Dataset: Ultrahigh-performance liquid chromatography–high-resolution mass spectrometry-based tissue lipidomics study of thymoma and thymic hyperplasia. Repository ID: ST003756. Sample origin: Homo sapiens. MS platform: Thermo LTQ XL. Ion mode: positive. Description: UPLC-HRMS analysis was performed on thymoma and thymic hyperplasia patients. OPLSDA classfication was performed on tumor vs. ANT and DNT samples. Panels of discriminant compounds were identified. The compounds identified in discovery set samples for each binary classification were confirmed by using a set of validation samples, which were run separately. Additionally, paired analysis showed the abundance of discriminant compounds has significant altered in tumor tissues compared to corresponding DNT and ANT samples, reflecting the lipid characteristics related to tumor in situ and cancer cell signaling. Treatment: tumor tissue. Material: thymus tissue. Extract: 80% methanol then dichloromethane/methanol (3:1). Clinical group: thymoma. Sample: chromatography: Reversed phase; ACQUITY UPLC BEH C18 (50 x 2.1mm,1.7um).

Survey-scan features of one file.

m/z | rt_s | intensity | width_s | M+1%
118.086 | 279 | 1.2e5 | 11 | -
675.546 | 281 | 9.7e5 | 10 | 41
102.127 | 282 | 5.6e5 | 10 | -
804.556 | 283 | 2.3e5 | 29 | 33
678.508 | 285 | 1.7e5 | 8 | 21
1169.719 | 286 | 3.8e5 | 8 | 48
701.562 | 291 | 9.8e5 | 11 | 42
814.561 | 291 | 1.9e5 | 8 | 33
728.524 | 292 | 2.3e5 | 9 | 27
102.127 | 293 | 5.2e5 | 14 | -
788.546 | 293 | 2.7e5 | 8 | 32
754.541 | 294 | 1.2e6 | 11 | 46
121.122 | 294 | 1.7e5 | 8 | -
830.572 | 297 | 3.2e6 | 22 | 52
900.561 | 298 | 1.8e5 | 7 | 41
1153.725 | 302 | 8.4e5 | 6 | 60
790.562 | 302 | 7.7e5 | 7 | 41
102.127 | 304 | 6.1e5 | 5 | -
121.122 | 305 | 1.8e5 | 15 | -
102.127 | 305 | 6.5e5 | 5 | -
804.555 | 305 | 3.0e5 | 8 | 35
705.526 | 305 | 2.3e5 | 19 | -
780.557 | 306 | 6.4e6 | 26 | 50
730.541 | 306 | 3.2e6 | 24 | 43
384.348 | 307 | 2.8e6 | 132 | 25
132.102 | 307 | 1.3e5 | 82 | -
189.102 | 309 | 2.3e5 | 6 | 8
311.014 | 309 | 1.3e5 | 11 | 5
856.587 | 310 | 7.3e5 | 13 | 37
338.342 | 310 | 4.0e5 | 11 | 18
369.352 | 310 | 2.1e5 | 9 | 20
177.034 | 310 | 1.9e5 | 13 | 3
407.332 | 310 | 1.2e5 | 10 | 11
704.524 | 311 | 6.2e5 | 23 | -
237.092 | 311 | 2.8e5 | 14 | 4
121.122 | 311 | 2.1e5 | 13 | -
788.524 | 312 | 2.6e5 | 8 | 38
406.330 | 313 | 8.1e5 | 11 | -
806.538 | 313 | 1.6e5 | 12 | 52
806.529 | 313 | 1.2e5 | 7 | 47
806.604 | 314 | 1.8e5 | 11 | 43
828.551 | 315 | 3.1e5 | 5 | 37
806.572 | 316 | 2.9e7 | 11 | 51
102.127 | 316 | 4.8e5 | 4 | -
102.127 | 318 | 6.6e5 | 4 | -
806.545 | 318 | 1.2e5 | 10 | -
876.561 | 321 | 6.8e5 | 8 | 34
102.127 | 322 | 6.5e5 | 5 | 7
689.561 | 324 | 1.2e6 | 8 | 36
102.127 | 324 | 6.0e5 | 5 | -
121.122 | 325 | 2.0e5 | 6 | -
692.523 | 325 | 1.4e5 | 7 | 31
902.577 | 326 | 6.4e5 | 12 | 38
856.587 | 328 | 7.6e5 | 9 | 41
121.122 | 329 | 2.1e5 | 12 | -
782.572 | 330 | 1.6e7 | 13 | 49
102.127 | 332 | 7.2e5 | 10 | -
118.086 | 332 | 1.4e5 | 74 | -
882.600 | 334 | 1.2e5 | 11 | 53
768.557 | 335 | 1.3e6 | 10 | 42
764.525 | 336 | 9.3e5 | 11 | 39
834.593 | 336 | 7.6e5 | 10 | 12
102.127 | 337 | 6.9e5 | 12 | -
794.570 | 342 | 2.9e5 | 10 | 35
429.406 | 343 | 1.1e6 | 46 | 25
540.535 | 343 | 4.5e5 | 10 | 29
719.571 | 343 | 2.7e5 | 9 | 28
718.539 | 343 | 2.4e5 | 15 | 35
756.557 | 348 | 8.5e6 | 12 | 47
445.368 | 348 | 4.1e5 | 7 | 24
429.373 | 348 | 1.5e5 | 7 | -
430.380 | 348 | 1.4e5 | 7 | 23
102.127 | 350 | 5.6e5 | 15 | -
744.556 | 351 | 1.2e6 | 11 | 39
731.543 | 351 | 8.1e5 | 13 | 14
808.584 | 354 | 1.0e7 | 13 | 41
740.524 | 354 | 4.4e5 | 10 | 30
878.619 | 354 | 2.1e5 | 9 | 43
806.573 | 355 | 2.0e7 | 12 | 51
1194.820 | 357 | 4.6e5 | 7 | 75
790.560 | 357 | 1.5e5 | 12 | -
790.540 | 357 | 1.4e5 | 10 | 43
876.560 | 358 | 4.1e5 | 18 | 43
770.570 | 358 | 2.0e5 | 11 | 38
102.127 | 360 | 4.5e5 | 5 | -
832.587 | 361 | 7.0e6 | 11 | 52
858.603 | 361 | 3.4e6 | 9 | 53
902.577 | 361 | 7.4e5 | 16 | 39
878.576 | 361 | 4.7e5 | 8 | 29
121.122 | 361 | 2.2e5 | 98 | 4
792.592 | 363 | 1.1e6 | 8 | 44
510.488 | 363 | 4.4e5 | 6 | 21
904.590 | 365 | 1.3e5 | 9 | 43
703.549 | 368 | 3.0e5 | 13 | 44
703.606 | 368 | 2.8e5 | 14 | 42
703.578 | 370 | 5.1e7 | 13 | 44
706.579 | 370 | 3.7e5 | 13 | 8
725.555 | 370 | 2.0e5 | 11 | 31
704.558 | 371 | 1.4e5 | 12 | -
704.604 | 372 | 1.2e5 | 15 | 30
706.540 | 373 | 7.8e6 | 12 | 43
703.620 | 374 | 1.3e5 | 12 | -
703.529 | 374 | 1.2e5 | 6 | -
834.601 | 376 | 1.0e6 | 7 | -
862.625 | 376 | 6.2e5 | 8 | 37
536.503 | 376 | 2.7e5 | 7 | 24
764.525 | 378 | 1.2e6 | 8 | 35
748.528 | 378 | 2.0e5 | 8 | 44
783.530 | 380 | 2.0e5 | 9 | -
782.647 | 381 | 1.8e5 | 11 | 52
782.494 | 381 | 1.5e5 | 11 | 58
782.677 | 381 | 1.2e5 | 12 | 59
173.907 | 382 | 1.7e5 | 4 | -
782.573 | 382 | 9.4e7 | 13 | 49
173.796 | 382 | 2.1e5 | 5 | -
783.628 | 382 | 1.2e5 | 10 | 28
782.667 | 385 | 1.2e5 | 14 | 54
782.657 | 386 | 1.2e5 | 10 | 53
782.613 | 387 | 3.1e5 | 10 | -
790.536 | 387 | 2.7e5 | 12 | 46
808.554 | 387 | 2.2e5 | 11 | 40
808.587 | 388 | 3.5e7 | 12 | -
808.613 | 390 | 2.1e5 | 10 | -
809.589 | 391 | 1.8e7 | 12 | 28
782.537 | 391 | 2.3e5 | 16 | -
732.556 | 392 | 2.1e7 | 14 | 44
808.628 | 392 | 1.6e5 | 10 | 28
790.573 | 393 | 2.3e5 | 9 | 53
834.602 | 400 | 3.9e6 | 16 | 45
758.573 | 401 | 7.7e7 | 14 | 47
836.543 | 403 | 6.8e5 | 13 | 42
758.618 | 404 | 2.1e5 | 14 | 36
759.535 | 404 | 1.6e5 | 17 | 38
700.574 | 405 | 1.5e6 | 10 | 33
758.546 | 408 | 3.3e5 | 5 | -
784.621 | 408 | 2.1e5 | 8 | 46
782.541 | 408 | 1.4e5 | 15 | 55
784.555 | 409 | 2.4e5 | 9 | 47
854.574 | 409 | 2.0e5 | 8 | 34
740.525 | 412 | 4.9e6 | 11 | 42
100.512 | 412 | 2.5e5 | 4 | -
705.591 | 413 | 3.5e6 | 12 | 40
782.595 | 414 | 1.3e5 | 11 | -
904.594 | 418 | 7.9e6 | 16 | 50
818.605 | 418 | 6.2e5 | 9 | 45
100.512 | 418 | 4.6e5 | 13 | -
100.623 | 418 | 2.1e5 | 8 | -
766.541 | 419 | 4.6e6 | 11 | 46
796.583 | 421 | 1.5e5 | 11 | -
860.617 | 423 | 1.2e6 | 8 | 43
720.556 | 427 | 3.0e6 | 11 | 41
784.612 | 427 | 3.1e5 | 10 | 50
784.555 | 427 | 2.5e5 | 14 | -
766.575 | 428 | 6.7e6 | 12 | 46
748.530 | 428 | 3.6e6 | 11 | 46
758.606 | 428 | 1.6e5 | 10 | -
717.591 | 430 | 2.6e5 | 11 | 34
784.587 | 431 | 4.5e7 | 17 | 49
785.565 | 431 | 1.4e5 | 16 | -
716.524 | 434 | 1.5e6 | 11 | 32
792.589 | 434 | 5.7e5 | 17 | 39
774.544 | 434 | 3.2e5 | 13 | 44
692.559 | 438 | 2.3e5 | 11 | 31
810.602 | 439 | 1.5e7 | 14 | 50
746.572 | 439 | 1.9e6 | 18 | 38
812.544 | 439 | 1.5e6 | 18 | 41
784.631 | 439 | 1.3e5 | 23 | -
796.587 | 440 | 2.1e6 | 11 | 41
742.540 | 440 | 2.0e6 | 11 | 43
838.559 | 440 | 6.2e5 | 16 | 38
880.590 | 440 | 2.4e5 | 13 | 49
610.184 | 441 | 2.7e5 | 9 | 40
822.599 | 442 | 1.6e5 | 12 | 53
716.559 | 443 | 2.5e5 | 14 | 37
860.616 | 444 | 4.7e5 | 11 | -
102.127 | 447 | 2.4e5 | 51 | 4
886.632 | 448 | 5.3e5 | 10 | 41
768.593 | 449 | 1.3e7 | 13 | 48
784.563 | 449 | 1.4e5 | 13 | 33
794.583 | 450 | 1.2e5 | 13 | 43
742.575 | 452 | 4.0e5 | 11 | 35
794.608 | 453 | 1.8e7 | 13 | 51
718.576 | 460 | 8.2e5 | 22 | 29
772.587 | 461 | 1.6e6 | 12 | 42
788.544 | 461 | 5.8e5 | 12 | 38
743.543 | 463 | 4.8e5 | 13 | 15
820.621 | 464 | 3.9e5 | 31 | -
811.606 | 465 | 7.5e6 | 21 | 25
834.603 | 465 | 5.5e6 | 15 | 52
792.554 | 466 | 2.6e5 | 17 | -
724.530 | 468 | 1.9e7 | 16 | 45
680.482 | 469 | 3.7e6 | 12 | 45
663.454 | 469 | 4.2e5 | 10 | 30
708.512 | 472 | 2.0e5 | 13 | 45
750.545 | 473 | 6.5e6 | 16 | 48
836.617 | 473 | 4.0e6 | 16 | 43
744.592 | 473 | 2.2e6 | 15 | 39
768.558 | 473 | 1.4e6 | 12 | 34
821.623 | 473 | 1.7e5 | 32 | -
906.608 | 476 | 1.3e6 | 9 | 33
754.539 | 476 | 2.7e5 | 9 | 34
862.632 | 476 | 4.4e5 | 13 | 41
770.605 | 477 | 1.3e6 | 11 | 33
792.590 | 477 | 3.2e5 | 12 | 39
384.348 | 478 | 1.3e6 | 50 | 21
1076.031 | 482 | 3.3e5 | 5 | 74
1098.012 | 482 | 1.2e5 | 5 | 95
538.520 | 483 | 8.0e6 | 10 | 38
520.509 | 483 | 5.0e5 | 7 | 24
838.558 | 486 | 3.6e5 | 15 | 39
776.558 | 486 | 2.7e5 | 18 | 44
734.504 | 487 | 1.4e5 | 11 | 59
734.511 | 488 | 1.8e5 | 14 | 46
735.549 | 488 | 1.4e5 | 17 | 25
734.634 | 488 | 1.4e5 | 14 | 40
734.572 | 490 | 6.6e7 | 13 | 45
735.601 | 491 | 1.4e5 | 14 | 31
734.547 | 491 | 3.3e5 | 11 | -
734.663 | 491 | 1.3e5 | 10 | 33
814.560 | 493 | 1.6e6 | 13 | 35
798.599 | 493 | 1.3e5 | 15 | -
731.609 | 494 | 5.3e5 | 12 | 32
760.609 | 494 | 5.2e5 | 3 | -
166.020 | 494 | 1.3e5 | 6 | -
700.528 | 495 | 1.2e5 | 13 | 46
760.539 | 497 | 2.3e5 | 17 | 35
760.550 | 498 | 3.4e5 | 16 | 60
760.588 | 499 | 7.8e7 | 27 | 47
760.528 | 501 | 1.3e5 | 10 | 55
760.625 | 503 | 2.8e5 | 13 | -
792.554 | 504 | 9.4e5 | 10 | 39
768.553 | 505 | 3.7e5 | 15 | 41
836.618 | 505 | 3.6e6 | 17 | 44
760.557 | 505 | 4.6e5 | 18 | 45
761.625 | 505 | 2.2e5 | 17 | 26
811.631 | 505 | 1.6e5 | 14 | 31
810.603 | 506 | 4.2e7 | 17 | 51
770.605 | 508 | 3.7e5 | 15 | 44
761.558 | 508 | 1.5e5 | 16 | -
794.569 | 511 | 2.5e5 | 10 | 49
538.519 | 512 | 8.4e5 | 16 | 28
796.621 | 512 | 3.1e5 | 13 | 45
758.572 | 513 | 3.5e5 | 43 | -
810.628 | 513 | 2.1e5 | 7 | -
760.553 | 514 | 2.8e5 | 10 | -
810.568 | 514 | 1.6e5 | 3 | -
750.546 | 517 | 2.4e6 | 13 | 43
734.605 | 518 | 1.7e5 | 10 | -
734.534 | 518 | 1.5e5 | 9 | -
760.653 | 518 | 1.2e5 | 28 | 43
862.630 | 518 | 1.6e5 | 26 | -
794.605 | 521 | 5.2e5 | 13 | 42
760.556 | 521 | 2.7e5 | 18 | 42
726.545 | 524 | 3.7e5 | 11 | 35
776.558 | 524 | 1.4e5 | 20 | 49
787.630 | 527 | 1.6e5 | 21 | 23
786.603 | 529 | 4.5e7 | 20 | 49
786.572 | 531 | 2.7e5 | 11 | 51
786.640 | 531 | 2.6e5 | 14 | 48
786.672 | 531 | 1.2e5 | 11 | 46
786.541 | 533 | 1.3e5 | 17 | 44
840.575 | 535 | 1.4e6 | 15 | 44
738.544 | 535 | 4.2e5 | 11 | 37
760.628 | 535 | 1.3e5 | 9 | -
749.589 | 539 | 1.3e5 | 17 | -
718.540 | 540 | 2.2e6 | 18 | 38
760.558 | 540 | 1.5e5 | 11 | 34
768.520 | 545 | 1.3e5 | 13 | 58
768.556 | 547 | 2.5e7 | 16 | 48
820.619 | 547 | 1.2e5 | 36 | 49
794.570 | 547 | 1.6e6 | 13 | 45
796.621 | 551 | 9.2e5 | 14 | 37
822.636 | 552 | 3.3e5 | 11 | 45
718.576 | 557 | 4.1e6 | 12 | 43
814.558 | 557 | 2.7e5 | 20 | -
786.640 | 558 | 1.3e5 | 16 | -
684.204 | 559 | 4.8e5 | 10 | 40
102.127 | 559 | 2.1e5 | 34 | -
836.618 | 561 | 2.2e6 | 13 | 45
776.561 | 562 | 2.0e6 | 13 | 42
744.590 | 562 | 4.2e5 | 13 | 35
794.607 | 564 | 1.4e6 | 15 | 42
748.587 | 564 | 1.2e6 | 15 | 32
812.581 | 566 | 1.4e5 | 14 | 54
840.636 | 567 | 1.3e5 | 24 | -
812.618 | 568 | 2.8e7 | 18 | 51
752.562 | 569 | 4.6e6 | 15 | 45
839.635 | 569 | 7.0e5 | 25 | -
812.659 | 569 | 1.2e5 | 15 | 50
813.596 | 570 | 1.2e5 | 14 | -
790.562 | 572 | 4.9e6 | 21 | 46
744.557 | 573 | 4.6e6 | 16 | 44
774.603 | 576 | 1.9e6 | 22 | 42
121.122 | 579 | 2.4e5 | 153 | -
720.593 | 582 | 7.1e6 | 16 | 44
746.630 | 583 | 1.4e5 | 13 | 38
746.608 | 584 | 1.7e7 | 18 | 47
634.541 | 586 | 6.6e5 | 12 | 32
746.578 | 586 | 1.6e5 | 14 | -
102.127 | 589 | 2.7e5 | 28 | -
822.637 | 591 | 6.6e5 | 17 | 42
796.623 | 593 | 4.9e6 | 18 | 49
754.575 | 594 | 1.2e5 | 12 | 44
660.557 | 595 | 3.5e5 | 15 | 30
121.122 | 595 | 2.3e5 | 8 | -
772.622 | 598 | 8.8e5 | 19 | 39
102.127 | 600 | 3.0e5 | 14 | -
121.122 | 602 | 2.4e5 | 6 | -
794.572 | 605 | 2.0e6 | 13 | 43
800.615 | 606 | 1.3e5 | 47 | -
770.571 | 610 | 5.3e6 | 16 | 48
864.646 | 612 | 2.0e5 | 21 | -
121.122 | 613 | 2.3e5 | 14 | -
838.634 | 615 | 5.7e6 | 18 | 53
752.562 | 616 | 1.7e7 | 17 | 49
778.576 | 618 | 2.1e6 | 15 | 42
702.545 | 618 | 1.6e6 | 15 | 40
610.541 | 624 | 8.7e5 | 14 | 34
102.127 | 628 | 3.3e5 | 12 | -
636.557 | 631 | 6.2e5 | 12 | 35
429.405 | 632 | 3.7e5 | 19 | 18
102.127 | 638 | 3.4e5 | 10 | -
121.122 | 638 | 2.4e5 | 13 | -
566.550 | 639 | 1.9e5 | 13 | 30
102.127 | 643 | 2.8e5 | 11 | -
762.603 | 646 | 1.4e7 | 17 | 47
728.560 | 646 | 4.5e5 | 13 | 29
759.640 | 651 | 3.4e5 | 14 | 38
788.650 | 651 | 1.9e5 | 21 | 42
864.649 | 654 | 9.1e5 | 15 | 43
814.633 | 656 | 4.0e6 | 48 | 47
788.619 | 657 | 3.2e7 | 30 | 48
796.587 | 657 | 3.8e6 | 14 | 43
788.595 | 662 | 2.0e5 | 30 | 40
811.670 | 662 | 1.7e6 | 17 | 42
121.122 | 664 | 2.5e5 | 43 | -
636.557 | 665 | 4.1e5 | 16 | 29
102.127 | 667 | 3.2e5 | 4 | -
798.636 | 670 | 2.2e5 | 18 | 38
102.127 | 671 | 3.5e5 | 5 | -
662.572 | 673 | 1.8e5 | 15 | 34
816.638 | 674 | 3.4e5 | 43 | -
778.578 | 677 | 1.2e6 | 17 | 45
102.127 | 678 | 3.8e5 | 10 | -
840.648 | 687 | 5.4e5 | 24 | 40
754.576 | 689 | 5.0e5 | 17 | 35
121.122 | 694 | 2.6e5 | 18 | -
772.587 | 705 | 3.0e5 | 16 | 34
746.573 | 707 | 5.6e6 | 18 | 46
662.573 | 713 | 3.3e5 | 16 | -
102.127 | 714 | 4.3e5 | 15 | -
121.122 | 715 | 2.3e5 | 5 | -
121.122 | 718 | 2.4e5 | 5 | -
824.652 | 721 | 1.2e5 | 21 | 44
102.127 | 725 | 4.8e5 | 13 | -
102.127 | 729 | 5.1e5 | 21 | -
866.664 | 732 | 2.7e5 | 17 | 38
121.122 | 732 | 2.4e5 | 14 | -
758.224 | 738 | 4.0e5 | 14 | 65
780.593 | 739 | 2.6e6 | 18 | 51
121.122 | 740 | 2.0e5 | 12 | -
121.122 | 742 | 2.3e5 | 11 | -
102.127 | 760 | 5.1e5 | 20 | -
748.624 | 763 | 9.2e5 | 25 | 40
774.639 | 764 | 2.8e5 | 37 | 35
850.669 | 765 | 1.9e5 | 20 | 42
690.604 | 771 | 2.2e5 | 15 | 34
662.574 | 772 | 1.5e6 | 17 | 43
121.122 | 772 | 2.1e5 | 10 | -
688.588 | 773 | 1.4e5 | 16 | 33
612.557 | 777 | 5.8e5 | 19 | 35
121.122 | 781 | 2.1e5 | 8 | -
102.127 | 783 | 5.4e5 | 15 | -
102.127 | 787 | 5.2e5 | 5 | -
806.607 | 789 | 1.6e5 | 17 | 38
876.685 | 790 | 1.5e5 | 20 | 41
121.122 | 794 | 2.4e5 | 9 | -
102.127 | 799 | 5.7e5 | 8 | -
730.577 | 799 | 5.4e5 | 20 | 35
102.127 | 801 | 5.3e5 | 5 | -
102.127 | 804 | 5.8e5 | 6 | -
121.122 | 804 | 2.4e5 | 16 | -
102.127 | 813 | 6.0e5 | 9 | -
102.127 | 816 | 5.7e5 | 9 | -
638.573 | 819 | 4.8e5 | 18 | 40
102.127 | 823 | 4.8e5 | 3 | -
102.127 | 826 | 4.8e5 | 4 | -
813.688 | 828 | 9.9e6 | 19 | 53
972.735 | 834 | 1.5e5 | 12 | 45
816.650 | 835 | 1.3e6 | 32 | 43
790.633 | 836 | 2.7e5 | 11 | 31
892.679 | 836 | 2.1e5 | 10 | 44
826.676 | 836 | 2.0e5 | 8 | 43
647.460 | 837 | 1.3e6 | 11 | 44
842.665 | 837 | 5.2e5 | 14 | 38
787.672 | 838 | 1.5e6 | 13 | 44
646.615 | 841 | 1.4e6 | 11 | 40
102.127 | 842 | 5.0e5 | 7 | -
620.598 | 844 | 3.0e5 | 9 | 28
664.589 | 846 | 1.0e6 | 9 | 43
